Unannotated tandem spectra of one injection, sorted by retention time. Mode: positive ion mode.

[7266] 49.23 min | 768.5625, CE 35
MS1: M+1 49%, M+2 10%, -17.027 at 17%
**VERY STRONG (over 50%)** 491.2288
**STRONG (20 to 50%)** 519.3220
**WEAK (up to 5%)** 492.4132,590.5317

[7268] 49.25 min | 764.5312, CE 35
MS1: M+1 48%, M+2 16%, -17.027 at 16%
**VERY STRONG (over 50%)** 585.4158
**MEDIUM (5 to 20%)** 567.4331
**WEAK (up to 5%)** 729.2668,335.2742

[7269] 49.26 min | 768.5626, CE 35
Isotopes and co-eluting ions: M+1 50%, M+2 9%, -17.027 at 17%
**VERY STRONG (over 50%)** 589.4267,491.2742
**STRONG (20 to 50%)** 519.2496,571.4495
**MEDIUM (5 to 20%)** 337.1820
**WEAK (up to 5%)** 750.5975,733.2518,749.7496

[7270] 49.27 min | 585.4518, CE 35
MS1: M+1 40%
**VERY STRONG (over 50%)** 567.3962
**STRONG (20 to 50%)** 493.4366,475.4607
**MEDIUM (5 to 20%)** 511.4413,549.4808,501.4944,461.3985,487.4410,335.3534,529.4705,309.2719,515.3686
**WEAK (up to 5%)** 395.4086,337.2213,489.4002,333.3741,307.3128,473.4388,463.3667,447.4249,355.3491,213.2649

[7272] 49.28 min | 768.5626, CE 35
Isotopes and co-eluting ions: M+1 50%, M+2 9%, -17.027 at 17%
**VERY STRONG (over 50%)** 491.3248
**STRONG (20 to 50%)** 519.2570
**WEAK (up to 5%)** 492.4412

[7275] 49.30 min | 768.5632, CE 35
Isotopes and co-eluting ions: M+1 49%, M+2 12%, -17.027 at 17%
**VERY STRONG (over 50%)** 589.3782
**STRONG (20 to 50%)** 491.3524,519.4124,571.3972
**MEDIUM (5 to 20%)** 309.2190,337.4188,733.4865,749.7950

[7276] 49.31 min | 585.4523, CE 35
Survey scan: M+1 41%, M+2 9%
**VERY STRONG (over 50%)** 567.4456
**STRONG (20 to 50%)** 493.4546
**MEDIUM (5 to 20%)** 475.3300,511.4214,461.4414,501.4592,529.3534,515.3797,473.4059,487.3646,309.3073,549.4547
**WEAK (up to 5%)** 335.2472,355.2341,489.4031,213.1344,307.2316,447.3104,381.4196,231.1452,539.4112,395.3950

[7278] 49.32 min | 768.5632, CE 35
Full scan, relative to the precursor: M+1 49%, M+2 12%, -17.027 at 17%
**VERY STRONG (over 50%)** 491.3312
**STRONG (20 to 50%)** 519.2988
**MEDIUM (5 to 20%)** 590.5948,520.3515
**WEAK (up to 5%)** 492.2869

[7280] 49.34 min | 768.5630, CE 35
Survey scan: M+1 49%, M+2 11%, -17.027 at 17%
**VERY STRONG (over 50%)** 589.3958
**STRONG (20 to 50%)** 571.4551
**MEDIUM (5 to 20%)** 337.2961,733.2619,587.4855
**WEAK (up to 5%)** 491.4039,309.2351

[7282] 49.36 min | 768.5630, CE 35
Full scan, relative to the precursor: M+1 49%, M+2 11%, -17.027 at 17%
**VERY STRONG (over 50%)** 491.2754
**STRONG (20 to 50%)** 519.3369
**WEAK (up to 5%)** 492.3521,520.2911

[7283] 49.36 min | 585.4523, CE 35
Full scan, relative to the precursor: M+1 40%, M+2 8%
**VERY STRONG (over 50%)** 567.4521
**STRONG (20 to 50%)** 493.4450,511.3789,475.4745
**MEDIUM (5 to 20%)** 549.5131,529.4562,501.4608,487.4950,461.3387,515.5198,473.3588,335.2988
**WEAK (up to 5%)** 309.2822,307.2351,489.4140,337.3590,355.4258,459.3389,447.2960,433.3887,457.4079,383.3441

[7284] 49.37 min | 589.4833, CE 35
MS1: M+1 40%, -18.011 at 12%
**VERY STRONG (over 50%)** 571.3912
**STRONG (20 to 50%)** 497.4011
**MEDIUM (5 to 20%)** 491.4297,515.4302,477.3760,505.3510,479.4387,553.4788
**WEAK (up to 5%)** 463.4053,519.3848,533.5165,311.2737

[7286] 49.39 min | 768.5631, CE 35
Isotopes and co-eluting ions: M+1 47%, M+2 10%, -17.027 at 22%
**VERY STRONG (over 50%)** 589.4025
**STRONG (20 to 50%)** 571.5134
**MEDIUM (5 to 20%)** 337.2387
**WEAK (up to 5%)** 733.3390,309.2870,491.3019,587.4780

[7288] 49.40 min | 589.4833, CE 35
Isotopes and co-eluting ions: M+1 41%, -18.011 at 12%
**VERY STRONG (over 50%)** 571.4174
**STRONG (20 to 50%)** 497.4145
**MEDIUM (5 to 20%)** 515.3603,491.5262,477.3621,505.4938,479.5062
**WEAK (up to 5%)** 533.4313,311.3870,335.2776,463.3467,339.3121,473.5133,553.5291,403.3701

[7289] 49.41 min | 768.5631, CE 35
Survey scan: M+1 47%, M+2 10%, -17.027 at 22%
**VERY STRONG (over 50%)** 491.2558
**STRONG (20 to 50%)** 519.3142
**MEDIUM (5 to 20%)** 492.2457,590.7100,590.0931

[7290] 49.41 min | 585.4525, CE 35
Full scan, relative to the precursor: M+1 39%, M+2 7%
**VERY STRONG (over 50%)** 567.3928
**STRONG (20 to 50%)** 493.3857,511.3649
**MEDIUM (5 to 20%)** 475.3520,461.4164,515.4263,549.3943,487.4613,501.4926,529.4586,309.2908,335.2291
**WEAK (up to 5%)** 213.1843,489.3521,473.4292,307.1144,395.3598,447.3854,337.2938,341.3562,531.4482,503.4085

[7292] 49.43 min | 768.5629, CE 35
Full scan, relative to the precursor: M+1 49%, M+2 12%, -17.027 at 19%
**VERY STRONG (over 50%)** 589.3702
**STRONG (20 to 50%)** 571.4144
**MEDIUM (5 to 20%)** 337.3196
**WEAK (up to 5%)** 733.4487,309.2157

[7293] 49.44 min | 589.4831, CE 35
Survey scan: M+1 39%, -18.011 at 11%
**VERY STRONG (over 50%)** 571.4167
**STRONG (20 to 50%)** 497.5477
**MEDIUM (5 to 20%)** 491.3320,477.4276,515.3679,505.4323,479.4324
**WEAK (up to 5%)** 533.5734,519.4671,553.4413,473.3434

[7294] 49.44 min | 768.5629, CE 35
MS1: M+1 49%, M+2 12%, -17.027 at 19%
**VERY STRONG (over 50%)** 491.2495
**STRONG (20 to 50%)** 519.3889
**MEDIUM (5 to 20%)** 590.5782,589.8588,492.4122
**WEAK (up to 5%)** 520.3242,572.5341

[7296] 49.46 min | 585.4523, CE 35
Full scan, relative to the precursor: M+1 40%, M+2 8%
**VERY STRONG (over 50%)** 567.4143
**STRONG (20 to 50%)** 493.4308
**MEDIUM (5 to 20%)** 511.4377,475.4179,487.4111,501.3891,529.4406,461.2855,337.2344,489.4167,549.5361,515.4460,335.1904
**WEAK (up to 5%)** 241.1372,409.3281,447.3578,443.3743,215.2235,309.2926,395.2927,531.4543,497.3807

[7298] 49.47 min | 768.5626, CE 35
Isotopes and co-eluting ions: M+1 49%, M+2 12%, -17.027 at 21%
**VERY STRONG (over 50%)** 589.4358
**STRONG (20 to 50%)** 571.4114
**MEDIUM (5 to 20%)** 337.2611
**WEAK (up to 5%)** 733.2892,309.3235

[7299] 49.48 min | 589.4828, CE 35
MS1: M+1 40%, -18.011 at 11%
**VERY STRONG (over 50%)** 571.3970
**STRONG (20 to 50%)** 497.5123
**MEDIUM (5 to 20%)** 491.3707,515.4166,477.5246,505.3684,479.4940
**WEAK (up to 5%)** 553.4316,463.3749,533.4024,337.3926,519.4144,473.4601,309.2676,335.2288

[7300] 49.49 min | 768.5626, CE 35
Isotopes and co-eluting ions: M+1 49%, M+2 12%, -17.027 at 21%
**VERY STRONG (over 50%)** 491.2681
**STRONG (20 to 50%)** 519.3996
**MEDIUM (5 to 20%)** 590.4864,572.4214,492.3433

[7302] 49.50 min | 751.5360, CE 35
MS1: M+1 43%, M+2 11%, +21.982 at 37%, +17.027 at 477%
**VERY STRONG (over 50%)** 589.3900
**STRONG (20 to 50%)** 733.4498,732.6714
**MEDIUM (5 to 20%)** 715.4784,697.4838,571.7144
**WEAK (up to 5%)** 407.0547,309.2351,451.4312,599.3132,637.5359,432.4052,453.3149

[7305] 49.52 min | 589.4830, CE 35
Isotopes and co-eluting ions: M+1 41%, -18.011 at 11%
**VERY STRONG (over 50%)** 571.3911
**STRONG (20 to 50%)** 497.4567
**MEDIUM (5 to 20%)** 515.4971,491.3942,477.4495,505.5998,479.4505
**WEAK (up to 5%)** 553.3986,533.4920,519.4255,463.3273,337.3444,473.4092,403.4011

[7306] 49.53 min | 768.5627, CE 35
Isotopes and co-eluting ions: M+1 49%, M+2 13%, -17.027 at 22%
**VERY STRONG (over 50%)** 491.2565,519.3660
**MEDIUM (5 to 20%)** 590.3552,589.3941,492.4020,751.4440,572.4240
**WEAK (up to 5%)** 520.3741,657.8652

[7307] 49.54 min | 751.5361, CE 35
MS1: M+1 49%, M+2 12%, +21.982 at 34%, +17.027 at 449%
**VERY STRONG (over 50%)** 589.5152,733.3771
**STRONG (20 to 50%)** 715.3647
**MEDIUM (5 to 20%)** 407.2115,466.0244,732.2641,337.2416,705.5459,481.1699,697.6754,701.0091,571.3558,679.7985,664.2946
**WEAK (up to 5%)** 463.5088,471.3975,655.0109,613.5726,663.2906,474.6639,653.6137,590.6308

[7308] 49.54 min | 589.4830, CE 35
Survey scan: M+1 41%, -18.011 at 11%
**VERY STRONG (over 50%)** 571.4443,572.4691
**STRONG (20 to 50%)** 497.4305
**MEDIUM (5 to 20%)** 498.5186,491.4217,515.4844,477.4161,505.3847,492.4413,478.4299,479.4252,516.5231
**WEAK (up to 5%)** 473.3533,463.4803,417.4455,506.3796,519.3515,311.3199,553.5704,533.4661,480.4587

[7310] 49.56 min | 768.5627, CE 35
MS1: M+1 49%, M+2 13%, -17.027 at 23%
**VERY STRONG (over 50%)** 589.4246
**STRONG (20 to 50%)** 571.4313
**MEDIUM (5 to 20%)** 337.3118
**WEAK (up to 5%)** 309.2486,733.4428

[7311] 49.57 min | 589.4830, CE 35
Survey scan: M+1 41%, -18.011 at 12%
**VERY STRONG (over 50%)** 571.4362
**STRONG (20 to 50%)** 497.4620
**MEDIUM (5 to 20%)** 491.4078,477.4598,515.4298,505.4601,479.4056
**WEAK (up to 5%)** 553.5607,533.4407,463.4072,519.4199,417.3907,337.3198,473.5214

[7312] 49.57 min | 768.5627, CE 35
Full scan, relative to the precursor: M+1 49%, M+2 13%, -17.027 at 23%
**VERY STRONG (over 50%)** 491.2774
**STRONG (20 to 50%)** 519.3062
**MEDIUM (5 to 20%)** 590.3549,572.6151,492.4518,589.4111
**WEAK (up to 5%)** 751.6005,657.4103

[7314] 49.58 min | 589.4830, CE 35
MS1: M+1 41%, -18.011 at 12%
**VERY STRONG (over 50%)** 571.4780,572.4495
**STRONG (20 to 50%)** 497.4127,498.4400
**MEDIUM (5 to 20%)** 477.2979,491.3235,515.3846,492.4444,505.4153,516.4849,519.4076,506.5062,478.4562,479.4171
**WEAK (up to 5%)** 533.5300,463.2576,417.4359,473.4362,480.4592,403.4418,261.2945,553.4855

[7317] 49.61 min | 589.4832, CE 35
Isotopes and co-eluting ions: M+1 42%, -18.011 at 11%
**VERY STRONG (over 50%)** 571.5008
**STRONG (20 to 50%)** 497.4786
**MEDIUM (5 to 20%)** 491.3445,515.4060,477.4487,505.5257,479.4145
**WEAK (up to 5%)** 533.5631,553.4421,403.3674,519.5245,473.3768,311.3359,463.4344

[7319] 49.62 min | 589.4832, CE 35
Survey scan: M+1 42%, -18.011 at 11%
**VERY STRONG (over 50%)** 571.4877
**STRONG (20 to 50%)** 572.4587,497.4011
**MEDIUM (5 to 20%)** 491.3391,498.4573,515.3839,477.3966,505.4177,479.4656,516.4662,492.4320,478.4296,553.4743
**WEAK (up to 5%)** 533.4247,519.4219,417.4015,506.4164,473.2833

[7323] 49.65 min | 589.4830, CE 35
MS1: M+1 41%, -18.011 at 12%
**VERY STRONG (over 50%)** 571.4040
**STRONG (20 to 50%)** 497.5212
**MEDIUM (5 to 20%)** 515.3953,491.4746,477.4565,505.4141,479.4730
**WEAK (up to 5%)** 533.4971,553.5595,463.4263,337.3544,417.4448,473.4260

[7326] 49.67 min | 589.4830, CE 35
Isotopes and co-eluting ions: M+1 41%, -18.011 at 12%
**VERY STRONG (over 50%)** 571.3980,572.4525
**STRONG (20 to 50%)** 497.4918
**MEDIUM (5 to 20%)** 491.4551,498.4427,515.4250,477.3981,505.4154,516.3994,492.3963,478.4056,479.4949,463.2544,533.4026
**WEAK (up to 5%)** 506.4384,519.3088,553.4850,480.5834,417.4338,473.4117,359.4038,459.3757

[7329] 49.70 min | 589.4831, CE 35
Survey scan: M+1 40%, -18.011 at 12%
**VERY STRONG (over 50%)** 571.4393
**STRONG (20 to 50%)** 497.4786
**MEDIUM (5 to 20%)** 515.3725,491.4815,477.4323,505.4118,479.5064
**WEAK (up to 5%)** 417.4344,519.4161,311.3492,533.4310,463.4452,553.4797,473.4362

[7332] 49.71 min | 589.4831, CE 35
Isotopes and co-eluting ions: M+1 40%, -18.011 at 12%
**VERY STRONG (over 50%)** 571.3961,572.4846
**STRONG (20 to 50%)** 497.4470
**MEDIUM (5 to 20%)** 491.4725,498.4495,515.4007,477.3820,505.4661,516.4603,492.3984,479.4349
**WEAK (up to 5%)** 478.4401,553.4607,463.4107,519.3939,533.4058,473.3937,480.3819,331.2988

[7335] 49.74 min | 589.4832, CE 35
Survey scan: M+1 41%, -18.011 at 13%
**VERY STRONG (over 50%)** 571.4041
**STRONG (20 to 50%)** 497.4336
**MEDIUM (5 to 20%)** 491.3716,515.4167,477.3835,505.4533,479.4327
**WEAK (up to 5%)** 463.3146,519.3358,533.4886,553.4932,337.3970

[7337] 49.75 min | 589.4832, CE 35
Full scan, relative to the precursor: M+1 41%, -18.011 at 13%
**VERY STRONG (over 50%)** 571.3989
**STRONG (20 to 50%)** 572.4807,497.4013
**MEDIUM (5 to 20%)** 491.3787,515.4458,477.3958,498.4542,505.3839,479.4337,492.4360,516.4992,553.4926
**WEAK (up to 5%)** 478.4228,533.4678,519.3707,463.4479,506.5236,417.3618,473.4417,389.3948

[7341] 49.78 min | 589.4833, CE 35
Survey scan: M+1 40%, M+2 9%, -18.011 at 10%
**VERY STRONG (over 50%)** 571.3694
**STRONG (20 to 50%)** 497.5135
**MEDIUM (5 to 20%)** 491.3704,515.3582,477.3623,505.4801,479.4538
**WEAK (up to 5%)** 553.4722,533.4179,463.3198,417.4929,335.3461,337.3787,487.4519,473.3997

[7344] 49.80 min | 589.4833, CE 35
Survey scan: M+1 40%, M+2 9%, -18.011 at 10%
**VERY STRONG (over 50%)** 571.4263
**STRONG (20 to 50%)** 572.4722,497.4076
**MEDIUM (5 to 20%)** 491.4185,498.4894,477.3361,515.4293,505.4573,479.4785,492.3978,516.4993,478.4731
**WEAK (up to 5%)** 533.4579,417.3793,506.4202,519.4816,463.4431,480.5114,473.4113

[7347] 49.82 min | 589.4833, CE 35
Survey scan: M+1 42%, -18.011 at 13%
**VERY STRONG (over 50%)** 571.3978
**STRONG (20 to 50%)** 497.4286
**MEDIUM (5 to 20%)** 491.3531,515.5146,477.3741,505.4688,479.5198
**WEAK (up to 5%)** 553.4866,463.4655,533.4506,337.4056,519.5125,473.3695

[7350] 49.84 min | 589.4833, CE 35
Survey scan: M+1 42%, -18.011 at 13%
**VERY STRONG (over 50%)** 571.4532
**STRONG (20 to 50%)** 572.4431,497.4698
**MEDIUM (5 to 20%)** 491.4436,477.4388,515.4321,498.4648,505.4056,479.4083,516.4074,492.5157
**WEAK (up to 5%)** 533.5016,463.3044,478.4187,519.3809,553.3928,506.4033,359.3045

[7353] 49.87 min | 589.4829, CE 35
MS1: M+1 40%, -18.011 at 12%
**VERY STRONG (over 50%)** 571.4604
**STRONG (20 to 50%)** 497.4469
**MEDIUM (5 to 20%)** 515.3694,491.4068,477.3793,505.3567,479.4105
**WEAK (up to 5%)** 553.4228,533.4853,463.3980,519.4995,473.5062,337.2187

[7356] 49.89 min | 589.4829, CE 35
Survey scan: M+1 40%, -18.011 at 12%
**VERY STRONG (over 50%)** 571.3984,572.4633
**STRONG (20 to 50%)** 497.4524
**MEDIUM (5 to 20%)** 498.4714,491.4161,515.4995,477.4550,505.3658,492.4621,479.4650,516.4710,533.4835,478.5229
**WEAK (up to 5%)** 463.4980,506.3358,519.4318,480.4962,261.2586,473.3721,553.4846,487.4628,403.3660

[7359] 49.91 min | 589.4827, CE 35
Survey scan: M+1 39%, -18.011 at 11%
**VERY STRONG (over 50%)** 571.5128
**STRONG (20 to 50%)** 497.4519
**MEDIUM (5 to 20%)** 491.4302,515.3693,477.3415,505.4526,570.8975,479.4305,553.4595
**WEAK (up to 5%)** 533.4935,311.2601,473.4709,417.4549,403.3494,463.3868,519.4177

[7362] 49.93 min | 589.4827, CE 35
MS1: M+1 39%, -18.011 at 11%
**VERY STRONG (over 50%)** 571.4407,572.4586
**STRONG (20 to 50%)** 497.4511
**MEDIUM (5 to 20%)** 491.3734,498.4571,515.4302,477.4583,505.3422,516.4572,478.4639,492.4863,479.4672
**WEAK (up to 5%)** 519.4077,533.4858,506.4171,553.4628,417.4853,473.4256,463.5406,389.3374,480.4393

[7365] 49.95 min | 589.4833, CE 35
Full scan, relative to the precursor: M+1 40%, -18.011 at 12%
**VERY STRONG (over 50%)** 571.4389
**STRONG (20 to 50%)** 497.4890
**MEDIUM (5 to 20%)** 515.4103,491.3979,477.4780,505.3878,479.5421
**WEAK (up to 5%)** 337.2798,463.4832,553.5306,417.3829,339.3048,533.5351,473.2718,311.2870,519.3540

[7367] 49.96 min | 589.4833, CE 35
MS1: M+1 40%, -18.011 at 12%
**VERY STRONG (over 50%)** 571.4370,572.4749
**STRONG (20 to 50%)** 497.4120
**MEDIUM (5 to 20%)** 491.4009,498.4789,515.4135,477.3428,505.3376,492.4529,478.4606,516.5732,479.4274
**WEAK (up to 5%)** 506.4185,533.4666,463.4016,519.3570,553.4383,473.3636,480.4425,331.3625,359.4319,403.2109

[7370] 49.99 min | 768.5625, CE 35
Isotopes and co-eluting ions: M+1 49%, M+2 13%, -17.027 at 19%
**VERY STRONG (over 50%)** 589.3952
**STRONG (20 to 50%)** 571.5136
**MEDIUM (5 to 20%)** 337.2246
**WEAK (up to 5%)** 733.3708,309.3326

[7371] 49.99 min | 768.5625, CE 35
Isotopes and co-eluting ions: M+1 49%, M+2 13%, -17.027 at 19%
**VERY STRONG (over 50%)** 590.4982
**STRONG (20 to 50%)** 491.1618,572.3332,589.3550,751.3525
**MEDIUM (5 to 20%)** 571.3482,734.3652,757.0070,353.2025,607.3823,716.5694,667.8517,701.9432,513.3026,595.1961,409.3687,707.2919,317.1476,655.4374,275.1227,732.7971,457.3201

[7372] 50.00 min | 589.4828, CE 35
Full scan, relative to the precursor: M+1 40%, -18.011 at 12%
**VERY STRONG (over 50%)** 571.4223
**STRONG (20 to 50%)** 497.4738
**MEDIUM (5 to 20%)** 491.4818,515.4240,477.4145,505.4778,479.4378
**WEAK (up to 5%)** 553.5074,519.4257,533.5159,311.3659,463.4568,473.4611,337.3569

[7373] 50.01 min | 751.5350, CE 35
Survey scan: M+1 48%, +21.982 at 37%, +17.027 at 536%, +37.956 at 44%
**VERY STRONG (over 50%)** 589.5201,733.3284
**MEDIUM (5 to 20%)** 715.5453,664.2997,697.2408,663.2706,475.0554,719.8953,662.5084,453.3674
**WEAK (up to 5%)** 309.2342,674.4771,505.5457,417.2544,407.1909,655.4546

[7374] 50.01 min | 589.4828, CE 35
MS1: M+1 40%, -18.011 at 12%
**VERY STRONG (over 50%)** 571.4393
**STRONG (20 to 50%)** 572.4949,497.4625
**MEDIUM (5 to 20%)** 491.4047,515.4451,477.3997,498.4983,505.4579,479.5074,516.4410,492.3558,478.5003
**WEAK (up to 5%)** 553.4713,506.4655,533.4334,519.4958,463.4600,487.3553

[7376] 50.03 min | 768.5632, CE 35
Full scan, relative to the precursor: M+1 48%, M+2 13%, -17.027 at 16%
**VERY STRONG (over 50%)** 589.3923
**STRONG (20 to 50%)** 571.4261
**MEDIUM (5 to 20%)** 337.2141
**WEAK (up to 5%)** 733.3829,309.3333

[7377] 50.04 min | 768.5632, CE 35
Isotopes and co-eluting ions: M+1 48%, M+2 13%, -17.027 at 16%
**VERY STRONG (over 50%)** 590.6057
**STRONG (20 to 50%)** 572.1484,751.8926,589.5992
**MEDIUM (5 to 20%)** 720.2811,734.1457,337.1990,572.8083,751.1786,437.1648,595.8747,491.4124,513.4379,668.7710,479.4594
**WEAK (up to 5%)** 498.3598,570.3538,648.4631,392.2888,295.3658,597.6908,338.2792

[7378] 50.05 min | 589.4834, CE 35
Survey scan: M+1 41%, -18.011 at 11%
**VERY STRONG (over 50%)** 571.4352
**STRONG (20 to 50%)** 497.4232
**MEDIUM (5 to 20%)** 491.4167,515.4318,477.4717,505.4013,479.4845
**WEAK (up to 5%)** 463.3243,533.5240,553.4579,519.4922

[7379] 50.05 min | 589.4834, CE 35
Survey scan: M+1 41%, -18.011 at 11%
**VERY STRONG (over 50%)** 571.4079
**STRONG (20 to 50%)** 572.4638,497.4974
**MEDIUM (5 to 20%)** 491.4421,498.4441,515.4145,477.5219,505.3886,479.4475,492.3979,533.4645,516.3452,478.4019
**WEAK (up to 5%)** 417.3196,553.5011,463.3168,363.3114,473.3745,519.3774,403.4251,506.4095,480.4863

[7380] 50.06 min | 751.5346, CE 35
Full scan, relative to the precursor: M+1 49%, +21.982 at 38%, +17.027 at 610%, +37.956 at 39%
**VERY STRONG (over 50%)** 589.4383
**STRONG (20 to 50%)** 733.5256
**MEDIUM (5 to 20%)** 732.7248,697.5452,664.3073,715.3952,587.9229,481.1843,583.7867,599.6497,563.4774
**WEAK (up to 5%)** 643.4307,663.4263,337.2725,700.8087,673.5848,559.3162,572.5164,651.3293,689.3143,425.3920,524.1540

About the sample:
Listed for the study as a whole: Physcomitrium patens, blank sample
Instrument: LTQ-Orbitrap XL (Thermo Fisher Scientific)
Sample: strain: Gransden; organism: Physcomitrium patens; tissue: gametophore; treatment: 18O treatment
Data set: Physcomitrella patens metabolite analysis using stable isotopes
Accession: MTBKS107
